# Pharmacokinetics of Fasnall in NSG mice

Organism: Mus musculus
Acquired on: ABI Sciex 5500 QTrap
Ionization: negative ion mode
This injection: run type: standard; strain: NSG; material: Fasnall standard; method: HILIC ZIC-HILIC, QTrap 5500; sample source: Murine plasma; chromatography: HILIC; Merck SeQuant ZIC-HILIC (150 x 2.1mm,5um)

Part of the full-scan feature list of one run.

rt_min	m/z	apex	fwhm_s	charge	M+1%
0.51	227.202	2.5e3	6	-	-
1.12	269.249	2.2e3	7	-	-
1.30	253.217	3.1e3	21	-	-
1.37	227.202	3.3e3	16	-	-
1.40	255.230	2.3e4	33	-	-
1.45	269.249	3.5e3	16	-	-
1.51	143.108	2.4e4	121	-	-
2.39	88.052	2.1e4	121	-	-
2.58	73.030	4.5e4	119	-	-
2.97	59.015	7.0e4	74	-	-
3.04	87.009	4.7e5	12	-	-
3.04	71.014	4.9e3	12	-	-
3.50	62.033	5.5e6	74	-	-
3.69	147.045	6.3e3	11	-	-
4.09	147.045	1.0e3	6	-	-
4.29	44.998	1.5e6	122	-	-
4.54	78.960	2.6e2	13	-	-
5.09	120.012	6.5e4	6	-	-
5.43	120.012	3.4e4	6	-	-
5.47	78.960	1.0e2	6	-	-
5.84	102.056	4.1e3	23	-	-
5.95	78.960	1.2e2	10	-	-
6.17	88.040	2.0e3	7	-	-
6.26	102.056	5.7e3	17	-	-
6.29	128.035	1.3e3	12	-	-
6.38	79.957	1.6e5	11	-	-
6.47	120.012	3.1e4	9	-	-
6.47	88.040	4.9e3	9	-	-
6.67	73.033	2.5e4	16	-	-
6.70	71.014	8.9e3	5	-	-
6.70	99.009	8.5e3	119	-	-
6.73	120.012	8.7e3	7	-	-
6.76	71.014	1.1e4	7	-	-
6.76	87.009	2.9e3	80	-	-
6.82	128.035	4.9e2	12	-	-
6.99	120.012	1.7e4	9	-	-
6.99	88.040	2.8e3	5	-	-
7.14	74.007	7.4e2	47	-	-
7.17	79.957	1.4e3	14	-	-
7.20	120.012	1.6e4	6	-	-
7.23	71.014	1.2e4	31	-	-
7.23	71.014	1.2e4	30	-	-
7.26	115.004	3.6e4	17	-	-
7.45	120.012	5.2e4	8	-	-
7.48	120.012	2.2e4	7	-	-
7.61	120.012	7.7e3	8	-	-
7.97	71.014	1.1e4	12	-	-
8.24	71.014	1.0e4	14	-	-
8.48	71.014	1.2e4	20	-	-
9.61	111.009	1.1e4	62	-	-
9.70	173.009	3.7e3	65	-	-
